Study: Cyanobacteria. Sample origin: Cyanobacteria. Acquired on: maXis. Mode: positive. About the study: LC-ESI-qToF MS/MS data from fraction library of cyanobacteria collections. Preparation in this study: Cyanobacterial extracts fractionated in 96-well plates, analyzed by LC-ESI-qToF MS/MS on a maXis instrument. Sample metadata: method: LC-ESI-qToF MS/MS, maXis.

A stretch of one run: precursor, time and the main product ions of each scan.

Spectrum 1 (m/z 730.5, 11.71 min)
1. Masse 189.1 Int. 23
2. Masse 207.1 Int. 34
3. Masse 227.0 Int. 24
4. Masse 279.1 Int. 100
5. Masse 430.9 Int. 25
6. Masse 561.3 Int. 42
7. Masse 562.3 Int. 22
8. Masse 617.4 Int. 31
9. Masse 621.4 Int. 48
10. Masse 622.4 Int. 22
11. Masse 673.5 Int. 66
12. Masse 674.5 Int. 37
13. Masse 728.5 Int. 38
14. Masse 730.5 Int. 50

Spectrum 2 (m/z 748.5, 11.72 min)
1. Masse 200.1 Int. 9
2. Masse 227.0 Int. 27
3. Masse 228.1 Int. 15
4. Masse 430.9 Int. 9
5. Masse 524.3 Int. 9
6. Masse 532.4 Int. 9
7. Masse 576.4 Int. 15
8. Masse 636.4 Int. 10
9. Masse 688.5 Int. 25
10. Masse 689.5 Int. 24
11. Masse 709.4 Int. 18
12. Masse 711.4 Int. 16
13. Masse 746.8 Int. 32
14. Masse 748.5 Int. 100

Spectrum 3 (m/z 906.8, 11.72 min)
1. Masse 227.0 Int. 100
2. Masse 294.9 Int. 16
3. Masse 349.1 Int. 12
4. Masse 362.9 Int. 22
5. Masse 430.9 Int. 25
6. Masse 494.6 Int. 15
7. Masse 498.9 Int. 13
8. Masse 566.9 Int. 16
9. Masse 634.9 Int. 43
10. Masse 702.9 Int. 28
11. Masse 770.8 Int. 34
12. Masse 902.6 Int. 13
13. Masse 903.6 Int. 12
14. Masse 906.6 Int. 20

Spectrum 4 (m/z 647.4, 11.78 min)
1. Masse 101.3 Int. 12
2. Masse 190.1 Int. 11
3. Masse 227.0 Int. 18
4. Masse 253.9 Int. 12
5. Masse 262.2 Int. 11
6. Masse 286.1 Int. 26
7. Masse 304.2 Int. 15
8. Masse 374.4 Int. 11
9. Masse 423.2 Int. 26
10. Masse 430.9 Int. 11
11. Masse 490.4 Int. 10
12. Masse 535.3 Int. 16
13. Masse 536.3 Int. 18
14. Masse 647.4 Int. 100

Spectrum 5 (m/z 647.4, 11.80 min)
1. Masse 159.0 Int. 19
2. Masse 193.0 Int. 16
3. Masse 211.1 Int. 18
4. Masse 217.1 Int. 12
5. Masse 227.0 Int. 14
6. Masse 254.2 Int. 13
7. Masse 286.1 Int. 17
8. Masse 378.2 Int. 11
9. Masse 423.2 Int. 18
10. Masse 434.3 Int. 15
11. Masse 447.9 Int. 12
12. Masse 535.3 Int. 14
13. Masse 647.3 Int. 11
14. Masse 647.4 Int. 100

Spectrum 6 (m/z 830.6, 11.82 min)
1. Masse 159.0 Int. 13
2. Masse 226.9 Int. 66
3. Masse 260.2 Int. 14
4. Masse 277.1 Int. 29
5. Masse 288.2 Int. 13
6. Masse 334.2 Int. 32
7. Masse 374.2 Int. 23
8. Masse 658.4 Int. 25
9. Masse 716.4 Int. 18
10. Masse 718.5 Int. 17
11. Masse 768.5 Int. 25
12. Masse 770.6 Int. 24
13. Masse 828.6 Int. 84
14. Masse 830.6 Int. 100

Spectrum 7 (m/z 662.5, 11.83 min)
1. Masse 140.6 Int. 11
2. Masse 159.0 Int. 11
3. Masse 224.1 Int. 10
4. Masse 227.0 Int. 26
5. Masse 352.9 Int. 9
6. Masse 362.9 Int. 21
7. Masse 420.3 Int. 22
8. Masse 430.9 Int. 21
9. Masse 438.2 Int. 20
10. Masse 492.6 Int. 10
11. Masse 494.6 Int. 13
12. Masse 550.4 Int. 28
13. Masse 551.4 Int. 16
14. Masse 662.5 Int. 100

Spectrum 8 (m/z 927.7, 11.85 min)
1. Masse 227.0 Int. 7
2. Masse 245.1 Int. 5
3. Masse 335.2 Int. 15
4. Masse 336.2 Int. 6
5. Masse 362.9 Int. 6
6. Masse 430.9 Int. 6
7. Masse 615.5 Int. 8
8. Masse 629.5 Int. 9
9. Masse 630.5 Int. 7
10. Masse 671.5 Int. 6
11. Masse 672.5 Int. 8
12. Masse 925.7 Int. 5
13. Masse 927.7 Int. 100
14. Masse 927.9 Int. 6

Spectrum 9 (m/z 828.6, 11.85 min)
1. Masse 227.0 Int. 12
2. Masse 295.1 Int. 16
3. Masse 306.2 Int. 12
4. Masse 334.2 Int. 13
5. Masse 374.2 Int. 26
6. Masse 656.4 Int. 12
7. Masse 659.4 Int. 12
8. Masse 692.8 Int. 12
9. Masse 716.4 Int. 11
10. Masse 768.5 Int. 18
11. Masse 769.5 Int. 27
12. Masse 770.5 Int. 13
13. Masse 771.5 Int. 17
14. Masse 828.6 Int. 100

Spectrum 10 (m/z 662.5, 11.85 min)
1. Masse 140.1 Int. 9
2. Masse 159.0 Int. 17
3. Masse 226.9 Int. 12
4. Masse 336.2 Int. 11
5. Masse 362.9 Int. 8
6. Masse 420.3 Int. 18
7. Masse 438.2 Int. 9
8. Masse 510.6 Int. 14
9. Masse 524.8 Int. 11
10. Masse 550.4 Int. 30
11. Masse 550.5 Int. 9
12. Masse 551.4 Int. 12
13. Masse 659.6 Int. 11
14. Masse 662.5 Int. 100

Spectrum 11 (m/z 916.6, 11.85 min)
1. Masse 226.9 Int. 24
2. Masse 321.1 Int. 13
3. Masse 342.2 Int. 19
4. Masse 418.2 Int. 12
5. Masse 453.2 Int. 11
6. Masse 494.6 Int. 19
7. Masse 495.6 Int. 29
8. Masse 498.9 Int. 12
9. Masse 854.6 Int. 19
10. Masse 856.6 Int. 16
11. Masse 858.6 Int. 12
12. Masse 913.6 Int. 13
13. Masse 914.6 Int. 87
14. Masse 916.6 Int. 100

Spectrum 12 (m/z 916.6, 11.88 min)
1. Masse 226.9 Int. 21
2. Masse 303.1 Int. 16
3. Masse 321.1 Int. 15
4. Masse 360.2 Int. 16
5. Masse 362.9 Int. 19
6. Masse 379.2 Int. 14
7. Masse 494.6 Int. 34
8. Masse 495.6 Int. 30
9. Masse 647.5 Int. 16
10. Masse 854.6 Int. 20
11. Masse 856.6 Int. 18
12. Masse 913.6 Int. 13
13. Masse 914.6 Int. 37
14. Masse 916.6 Int. 100

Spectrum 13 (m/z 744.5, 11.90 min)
1. Masse 227.0 Int. 18
2. Masse 234.2 Int. 22
3. Masse 251.1 Int. 11
4. Masse 318.2 Int. 12
5. Masse 408.9 Int. 9
6. Masse 520.3 Int. 16
7. Masse 573.4 Int. 9
8. Masse 630.4 Int. 12
9. Masse 632.4 Int. 18
10. Masse 633.4 Int. 11
11. Masse 687.5 Int. 12
12. Masse 688.5 Int. 10
13. Masse 742.5 Int. 31
14. Masse 744.5 Int. 100

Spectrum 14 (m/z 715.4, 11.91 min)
1. Masse 193.1 Int. 11
2. Masse 214.2 Int. 10
3. Masse 335.2 Int. 15
4. Masse 447.9 Int. 10
5. Masse 535.3 Int. 13
6. Masse 536.3 Int. 12
7. Masse 646.5 Int. 9
8. Masse 647.4 Int. 100
9. Masse 648.5 Int. 31
10. Masse 649.5 Int. 21
11. Masse 650.5 Int. 12
12. Masse 670.2 Int. 9
13. Masse 713.5 Int. 11
14. Masse 715.7 Int. 9

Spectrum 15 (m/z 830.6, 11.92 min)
1. Masse 227.0 Int. 12
2. Masse 249.1 Int. 6
3. Masse 288.2 Int. 7
4. Masse 295.1 Int. 7
5. Masse 334.2 Int. 4
6. Masse 374.2 Int. 6
7. Masse 498.9 Int. 6
8. Masse 599.4 Int. 4
9. Masse 656.4 Int. 4
10. Masse 768.5 Int. 5
11. Masse 770.6 Int. 7
12. Masse 771.6 Int. 4
13. Masse 828.6 Int. 71
14. Masse 830.6 Int. 100

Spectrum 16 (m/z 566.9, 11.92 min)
1. Masse 159.0 Int. 36
2. Masse 160.0 Int. 11
3. Masse 212.5 Int. 9
4. Masse 227.0 Int. 100
5. Masse 282.3 Int. 10
6. Masse 294.9 Int. 21
7. Masse 310.3 Int. 10
8. Masse 362.9 Int. 54
9. Masse 364.9 Int. 10
10. Masse 430.7 Int. 11
11. Masse 430.9 Int. 33
12. Masse 431.9 Int. 15
13. Masse 469.3 Int. 9
14. Masse 564.6 Int. 10

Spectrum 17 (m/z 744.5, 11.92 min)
1. Masse 59.9 Int. 11
2. Masse 85.3 Int. 10
3. Masse 159.0 Int. 11
4. Masse 201.0 Int. 13
5. Masse 205.1 Int. 9
6. Masse 227.0 Int. 21
7. Masse 251.1 Int. 11
8. Masse 269.1 Int. 13
9. Masse 460.3 Int. 22
10. Masse 494.6 Int. 12
11. Masse 632.4 Int. 14
12. Masse 684.5 Int. 11
13. Masse 742.5 Int. 56
14. Masse 744.5 Int. 100

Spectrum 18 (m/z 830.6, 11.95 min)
1. Masse 226.1 Int. 9
2. Masse 227.0 Int. 11
3. Masse 288.2 Int. 13
4. Masse 295.1 Int. 16
5. Masse 316.2 Int. 9
6. Masse 317.2 Int. 9
7. Masse 328.2 Int. 12
8. Masse 334.2 Int. 33
9. Masse 352.2 Int. 11
10. Masse 710.5 Int. 9
11. Masse 718.4 Int. 15
12. Masse 770.6 Int. 20
13. Masse 828.6 Int. 56
14. Masse 830.6 Int. 100

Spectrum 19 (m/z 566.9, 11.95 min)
1. Masse 149.0 Int. 11
2. Masse 159.0 Int. 26
3. Masse 226.7 Int. 10
4. Masse 227.0 Int. 83
5. Masse 294.9 Int. 37
6. Masse 362.9 Int. 100
7. Masse 383.8 Int. 11
8. Masse 430.9 Int. 67
9. Masse 432.9 Int. 14
10. Masse 451.3 Int. 10
11. Masse 530.5 Int. 11
12. Masse 564.4 Int. 13
13. Masse 564.8 Int. 11
14. Masse 566.6 Int. 16

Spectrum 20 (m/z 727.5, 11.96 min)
1. Masse 226.9 Int. 33
2. Masse 233.1 Int. 24
3. Masse 251.1 Int. 20
4. Masse 276.1 Int. 33
5. Masse 294.1 Int. 95
6. Masse 310.3 Int. 24
7. Masse 391.3 Int. 71
8. Masse 434.9 Int. 23
9. Masse 477.3 Int. 48
10. Masse 685.4 Int. 45
11. Masse 686.4 Int. 31
12. Masse 723.9 Int. 20
13. Masse 725.5 Int. 23
14. Masse 727.5 Int. 100

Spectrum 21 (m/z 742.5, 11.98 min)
1. Masse 189.1 Int. 14
2. Masse 205.1 Int. 22
3. Masse 223.1 Int. 13
4. Masse 233.1 Int. 13
5. Masse 251.1 Int. 74
6. Masse 269.1 Int. 25
7. Masse 575.3 Int. 25
8. Masse 630.4 Int. 41
9. Masse 632.4 Int. 27
10. Masse 633.4 Int. 13
11. Masse 635.4 Int. 19
12. Masse 686.5 Int. 12
13. Masse 687.5 Int. 28
14. Masse 742.5 Int. 100

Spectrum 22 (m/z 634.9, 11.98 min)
1. Masse 159.0 Int. 47
2. Masse 227.0 Int. 100
3. Masse 278.3 Int. 13
4. Masse 279.3 Int. 10
5. Masse 294.9 Int. 20
6. Masse 362.9 Int. 87
7. Masse 363.9 Int. 13
8. Masse 364.9 Int. 13
9. Masse 383.2 Int. 10
10. Masse 430.9 Int. 50
11. Masse 498.9 Int. 14
12. Masse 566.9 Int. 18
13. Masse 569.4 Int. 22
14. Masse 588.4 Int. 10

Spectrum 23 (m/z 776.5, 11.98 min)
1. Masse 227.0 Int. 50
2. Masse 432.9 Int. 15
3. Masse 441.3 Int. 22
4. Masse 499.3 Int. 14
5. Masse 660.8 Int. 17
6. Masse 663.4 Int. 60
7. Masse 664.4 Int. 25
8. Masse 664.4 Int. 28
9. Masse 668.5 Int. 14
10. Masse 699.5 Int. 14
11. Masse 772.9 Int. 19
12. Masse 773.9 Int. 19
13. Masse 774.9 Int. 19
14. Masse 776.5 Int. 100

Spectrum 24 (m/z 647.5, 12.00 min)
1. Masse 167.1 Int. 3
2. Masse 195.1 Int. 11
3. Masse 213.1 Int. 10
4. Masse 227.0 Int. 4
5. Masse 391.3 Int. 5
6. Masse 423.2 Int. 10
7. Masse 477.3 Int. 8
8. Masse 535.3 Int. 17
9. Masse 536.3 Int. 5
10. Masse 589.4 Int. 10
11. Masse 590.4 Int. 7
12. Masse 644.5 Int. 10
13. Masse 645.5 Int. 4
14. Masse 647.4 Int. 100

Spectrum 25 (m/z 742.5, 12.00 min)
1. Masse 205.1 Int. 15
2. Masse 227.0 Int. 16
3. Masse 233.1 Int. 11
4. Masse 251.1 Int. 50
5. Masse 260.1 Int. 9
6. Masse 269.1 Int. 21
7. Masse 308.1 Int. 12
8. Masse 518.3 Int. 16
9. Masse 575.4 Int. 29
10. Masse 630.4 Int. 26
11. Masse 632.4 Int. 10
12. Masse 684.5 Int. 15
13. Masse 687.5 Int. 17
14. Masse 742.5 Int. 100

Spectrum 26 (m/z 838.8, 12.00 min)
1. Masse 159.0 Int. 20
2. Masse 221.0 Int. 8
3. Masse 227.0 Int. 100
4. Masse 295.1 Int. 7
5. Masse 362.9 Int. 26
6. Masse 430.9 Int. 24
7. Masse 566.9 Int. 19
8. Masse 634.9 Int. 26
9. Masse 702.9 Int. 18
10. Masse 704.9 Int. 8
11. Masse 834.6 Int. 14
12. Masse 835.6 Int. 20
13. Masse 836.6 Int. 8
14. Masse 838.9 Int. 8

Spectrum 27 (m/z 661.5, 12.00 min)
1. Masse 159.0 Int. 16
2. Masse 165.8 Int. 13
3. Masse 184.9 Int. 10
4. Masse 226.9 Int. 16
5. Masse 306.3 Int. 10
6. Masse 377.2 Int. 10
7. Masse 431.9 Int. 11
8. Masse 437.2 Int. 10
9. Masse 489.3 Int. 12
10. Masse 525.8 Int. 15
11. Masse 570.9 Int. 15
12. Masse 658.4 Int. 10
13. Masse 659.5 Int. 16
14. Masse 661.5 Int. 100

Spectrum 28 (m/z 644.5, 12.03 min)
1. Masse 122.1 Int. 14
2. Masse 151.1 Int. 13
3. Masse 213.1 Int. 17
4. Masse 279.2 Int. 17
5. Masse 391.3 Int. 31
6. Masse 405.2 Int. 14
7. Masse 423.2 Int. 31
8. Masse 535.3 Int. 100
9. Masse 536.3 Int. 20
10. Masse 537.3 Int. 14
11. Masse 591.4 Int. 14
12. Masse 640.4 Int. 17
13. Masse 642.4 Int. 16
14. Masse 644.5 Int. 47

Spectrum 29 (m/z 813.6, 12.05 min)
1. Masse 227.0 Int. 34
2. Masse 251.1 Int. 11
3. Masse 430.9 Int. 10
4. Masse 534.3 Int. 18
5. Masse 535.3 Int. 42
6. Masse 536.3 Int. 22
7. Masse 744.5 Int. 18
8. Masse 745.5 Int. 29
9. Masse 747.5 Int. 68
10. Masse 748.5 Int. 29
11. Masse 749.5 Int. 12
12. Masse 811.5 Int. 12
13. Masse 811.6 Int. 17
14. Masse 813.6 Int. 100

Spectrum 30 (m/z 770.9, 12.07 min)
1. Masse 159.0 Int. 34
2. Masse 227.0 Int. 100
3. Masse 362.9 Int. 55
4. Masse 366.9 Int. 11
5. Masse 430.9 Int. 27
6. Masse 498.9 Int. 41
7. Masse 566.9 Int. 12
8. Masse 568.9 Int. 11
9. Masse 634.9 Int. 34
10. Masse 645.4 Int. 19
11. Masse 663.4 Int. 25
12. Masse 664.4 Int. 17
13. Masse 767.6 Int. 11
14. Masse 770.9 Int. 18

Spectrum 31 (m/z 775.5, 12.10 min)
1. Masse 159.0 Int. 17
2. Masse 207.9 Int. 8
3. Masse 227.0 Int. 26
4. Masse 363.9 Int. 8
5. Masse 431.9 Int. 9
6. Masse 498.9 Int. 12
7. Masse 551.3 Int. 9
8. Masse 589.3 Int. 12
9. Masse 645.4 Int. 11
10. Masse 663.4 Int. 35
11. Masse 664.4 Int. 15
12. Masse 772.9 Int. 10
13. Masse 773.3 Int. 8
14. Masse 775.5 Int. 100

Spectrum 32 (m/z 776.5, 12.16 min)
1. Masse 159.0 Int. 20
2. Masse 227.0 Int. 45
3. Masse 334.9 Int. 21
4. Masse 349.3 Int. 18
5. Masse 473.1 Int. 23
6. Masse 494.6 Int. 19
7. Masse 646.4 Int. 23
8. Masse 663.4 Int. 39
9. Masse 772.9 Int. 26
10. Masse 773.6 Int. 20
11. Masse 774.5 Int. 20
12. Masse 774.9 Int. 31
13. Masse 776.5 Int. 100
14. Masse 776.9 Int. 21

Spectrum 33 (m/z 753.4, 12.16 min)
1. Masse 159.0 Int. 11
2. Masse 227.0 Int. 11
3. Masse 251.1 Int. 8
4. Masse 566.9 Int. 7
5. Masse 693.3 Int. 10
6. Masse 694.4 Int. 7
7. Masse 695.4 Int. 8
8. Masse 709.4 Int. 98
9. Masse 710.4 Int. 80
10. Masse 711.4 Int. 100
11. Masse 712.4 Int. 29
12. Masse 713.4 Int. 13
13. Masse 749.5 Int. 12
14. Masse 750.5 Int. 8

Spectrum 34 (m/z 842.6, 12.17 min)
1. Masse 227.0 Int. 35
2. Masse 282.1 Int. 11
3. Masse 300.2 Int. 9
4. Masse 346.2 Int. 34
5. Masse 347.2 Int. 9
6. Masse 364.2 Int. 11
7. Masse 430.9 Int. 11
8. Masse 498.9 Int. 9
9. Masse 670.4 Int. 10
10. Masse 702.9 Int. 8
11. Masse 722.5 Int. 7
12. Masse 782.5 Int. 9
13. Masse 783.6 Int. 15
14. Masse 842.6 Int. 100

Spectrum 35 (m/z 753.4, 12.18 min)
1. Masse 159.0 Int. 6
2. Masse 226.9 Int. 14
3. Masse 655.3 Int. 5
4. Masse 693.3 Int. 10
5. Masse 695.3 Int. 5
6. Masse 709.4 Int. 72
7. Masse 710.4 Int. 51
8. Masse 711.4 Int. 100
9. Masse 712.4 Int. 23
10. Masse 713.4 Int. 6
11. Masse 719.8 Int. 4
12. Masse 749.5 Int. 12
13. Masse 750.5 Int. 7
14. Masse 753.6 Int. 5

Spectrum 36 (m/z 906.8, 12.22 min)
1. Masse 159.0 Int. 12
2. Masse 227.0 Int. 100
3. Masse 362.9 Int. 25
4. Masse 430.9 Int. 20
5. Masse 477.3 Int. 10
6. Masse 494.6 Int. 11
7. Masse 498.9 Int. 15
8. Masse 566.9 Int. 17
9. Masse 634.9 Int. 19
10. Masse 702.9 Int. 32
11. Masse 770.8 Int. 21
12. Masse 838.8 Int. 25
13. Masse 842.6 Int. 26
14. Masse 843.6 Int. 23

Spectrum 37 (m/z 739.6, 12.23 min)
1. Masse 227.0 Int. 100
2. Masse 362.9 Int. 30
3. Masse 391.3 Int. 44
4. Masse 430.9 Int. 21
5. Masse 487.4 Int. 22
6. Masse 572.4 Int. 28
7. Masse 575.4 Int. 59
8. Masse 576.4 Int. 21
9. Masse 632.4 Int. 23
10. Masse 684.5 Int. 30
11. Masse 698.4 Int. 24
12. Masse 735.5 Int. 25
13. Masse 739.6 Int. 99
14. Masse 739.7 Int. 26

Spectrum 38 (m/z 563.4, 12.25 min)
1. Masse 157.0 Int. 12
2. Masse 159.0 Int. 38
3. Masse 226.9 Int. 100
4. Masse 254.3 Int. 12
5. Masse 256.3 Int. 16
6. Masse 282.3 Int. 15
7. Masse 294.9 Int. 41
8. Masse 362.9 Int. 59
9. Masse 363.9 Int. 12
10. Masse 430.9 Int. 30
11. Masse 533.1 Int. 11
12. Masse 560.5 Int. 15
13. Masse 561.4 Int. 15
14. Masse 563.4 Int. 79

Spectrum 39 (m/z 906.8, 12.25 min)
1. Masse 159.0 Int. 24
2. Masse 227.0 Int. 100
3. Masse 294.9 Int. 14
4. Masse 341.7 Int. 15
5. Masse 362.9 Int. 34
6. Masse 430.9 Int. 20
7. Masse 498.9 Int. 13
8. Masse 566.9 Int. 27
9. Masse 634.9 Int. 20
10. Masse 702.9 Int. 26
11. Masse 770.8 Int. 30
12. Masse 838.8 Int. 16
13. Masse 842.6 Int. 25
14. Masse 843.6 Int. 19

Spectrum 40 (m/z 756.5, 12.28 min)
1. Masse 246.1 Int. 13
2. Masse 274.1 Int. 11
3. Masse 302.1 Int. 11
4. Masse 303.1 Int. 11
5. Masse 320.1 Int. 26
6. Masse 321.2 Int. 15
7. Masse 644.4 Int. 12
8. Masse 685.4 Int. 28
9. Masse 686.4 Int. 22
10. Masse 696.5 Int. 27
11. Masse 711.4 Int. 20
12. Masse 712.4 Int. 37
13. Masse 713.4 Int. 13
14. Masse 756.5 Int. 100

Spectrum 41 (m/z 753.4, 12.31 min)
1. Masse 302.1 Int. 22
2. Masse 317.2 Int. 16
3. Masse 320.2 Int. 50
4. Masse 321.2 Int. 15
5. Masse 584.4 Int. 35
6. Masse 644.4 Int. 16
7. Masse 685.4 Int. 43
8. Masse 686.4 Int. 36
9. Masse 696.5 Int. 47
10. Masse 709.4 Int. 100
11. Masse 710.4 Int. 62
12. Masse 711.4 Int. 76
13. Masse 712.4 Int. 32
14. Masse 750.5 Int. 16

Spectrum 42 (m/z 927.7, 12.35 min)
1. Masse 227.0 Int. 18
2. Masse 320.9 Int. 9
3. Masse 335.2 Int. 34
4. Masse 336.2 Int. 9
5. Masse 372.2 Int. 7
6. Masse 390.2 Int. 8
7. Masse 629.5 Int. 10
8. Masse 661.5 Int. 8
9. Masse 671.5 Int. 18
10. Masse 757.5 Int. 7
11. Masse 848.6 Int. 7
12. Masse 869.6 Int. 10
13. Masse 870.6 Int. 7
14. Masse 927.7 Int. 100

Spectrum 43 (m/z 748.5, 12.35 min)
1. Masse 226.9 Int. 19
2. Masse 251.1 Int. 51
3. Masse 252.1 Int. 12
4. Masse 274.1 Int. 16
5. Masse 685.4 Int. 27
6. Masse 688.5 Int. 24
7. Masse 689.5 Int. 16
8. Masse 709.4 Int. 100
9. Masse 710.4 Int. 62
10. Masse 711.4 Int. 48
11. Masse 744.6 Int. 19
12. Masse 745.5 Int. 15
13. Masse 746.9 Int. 29
14. Masse 748.5 Int. 80

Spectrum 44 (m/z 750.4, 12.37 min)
1. Masse 226.9 Int. 24
2. Masse 251.1 Int. 23
3. Masse 463.2 Int. 20
4. Masse 577.4 Int. 16
5. Masse 685.4 Int. 31
6. Masse 686.4 Int. 18
7. Masse 688.5 Int. 15
8. Masse 709.4 Int. 100
9. Masse 710.4 Int. 40
10. Masse 711.4 Int. 50
11. Masse 712.4 Int. 16
12. Masse 746.8 Int. 18
13. Masse 747.5 Int. 54
14. Masse 748.5 Int. 58

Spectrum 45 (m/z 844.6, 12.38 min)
1. Masse 227.0 Int. 30
2. Masse 300.2 Int. 13
3. Masse 346.2 Int. 20
4. Masse 347.2 Int. 13
5. Masse 430.9 Int. 13
6. Masse 498.9 Int. 14
7. Masse 670.4 Int. 15
8. Masse 730.5 Int. 24
9. Masse 761.6 Int. 12
10. Masse 782.5 Int. 36
11. Masse 783.6 Int. 12
12. Masse 784.6 Int. 13
13. Masse 842.6 Int. 100
14. Masse 844.6 Int. 25

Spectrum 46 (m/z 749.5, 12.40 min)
1. Masse 227.0 Int. 32
2. Masse 362.9 Int. 13
3. Masse 498.9 Int. 14
4. Masse 577.4 Int. 13
5. Masse 685.4 Int. 12
6. Masse 688.5 Int. 15
7. Masse 709.4 Int. 99
8. Masse 710.4 Int. 40
9. Masse 711.4 Int. 50
10. Masse 712.4 Int. 23
11. Masse 746.8 Int. 39
12. Masse 747.5 Int. 100
13. Masse 747.9 Int. 26
14. Masse 749.5 Int. 41

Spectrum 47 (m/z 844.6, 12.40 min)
1. Masse 159.0 Int. 20
2. Masse 300.2 Int. 21
3. Masse 346.2 Int. 35
4. Masse 415.3 Int. 19
5. Masse 559.3 Int. 20
6. Masse 670.4 Int. 22
7. Masse 692.8 Int. 17
8. Masse 730.5 Int. 17
9. Masse 761.6 Int. 20
10. Masse 782.6 Int. 22
11. Masse 783.6 Int. 37
12. Masse 784.6 Int. 21
13. Masse 842.6 Int. 100
14. Masse 844.6 Int. 66

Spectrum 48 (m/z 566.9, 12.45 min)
1. Masse 159.0 Int. 23
2. Masse 227.0 Int. 100
3. Masse 228.0 Int. 7
4. Masse 294.9 Int. 41
5. Masse 362.9 Int. 68
6. Masse 363.9 Int. 7
7. Masse 430.9 Int. 65
8. Masse 431.9 Int. 8
9. Masse 432.9 Int. 5
10. Masse 498.9 Int. 7
11. Masse 520.6 Int. 4
12. Masse 564.6 Int. 5
13. Masse 566.6 Int. 9
14. Masse 566.9 Int. 4

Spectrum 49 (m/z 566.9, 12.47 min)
1. Masse 61.0 Int. 9
2. Masse 134.3 Int. 8
3. Masse 152.3 Int. 9
4. Masse 159.0 Int. 46
5. Masse 227.0 Int. 100
6. Masse 228.0 Int. 16
7. Masse 263.1 Int. 7
8. Masse 294.9 Int. 19
9. Masse 362.9 Int. 55
10. Masse 430.9 Int. 31
11. Masse 498.9 Int. 8
12. Masse 564.6 Int. 9
13. Masse 566.6 Int. 9
14. Masse 566.9 Int. 10

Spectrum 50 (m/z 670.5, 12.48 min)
1. Masse 159.0 Int. 8
2. Masse 227.0 Int. 19
3. Masse 362.9 Int. 16
4. Masse 430.9 Int. 14
5. Masse 446.3 Int. 30
6. Masse 447.2 Int. 7
7. Masse 498.9 Int. 9
8. Masse 558.4 Int. 35
9. Masse 559.4 Int. 10
10. Masse 560.4 Int. 10
11. Masse 566.9 Int. 8
12. Masse 634.9 Int. 6
13. Masse 670.5 Int. 100
14. Masse 670.6 Int. 8

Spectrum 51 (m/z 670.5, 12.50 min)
1. Masse 159.0 Int. 8
2. Masse 227.0 Int. 18
3. Masse 334.1 Int. 6
4. Masse 362.9 Int. 8
5. Masse 428.2 Int. 5
6. Masse 430.9 Int. 7
7. Masse 446.3 Int. 25
8. Masse 447.3 Int. 9
9. Masse 448.3 Int. 5
10. Masse 558.4 Int. 22
11. Masse 559.4 Int. 11
12. Masse 560.4 Int. 9
13. Masse 670.5 Int. 100
14. Masse 670.6 Int. 5

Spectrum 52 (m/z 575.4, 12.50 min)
1. Masse 159.0 Int. 6
2. Masse 227.0 Int. 9
3. Masse 333.0 Int. 4
4. Masse 338.3 Int. 4
5. Masse 351.2 Int. 11
6. Masse 372.2 Int. 4
7. Masse 401.6 Int. 4
8. Masse 441.3 Int. 9
9. Masse 463.3 Int. 11
10. Masse 464.3 Int. 7
11. Masse 572.6 Int. 7
12. Masse 573.4 Int. 8
13. Masse 575.4 Int. 100
14. Masse 575.6 Int. 4
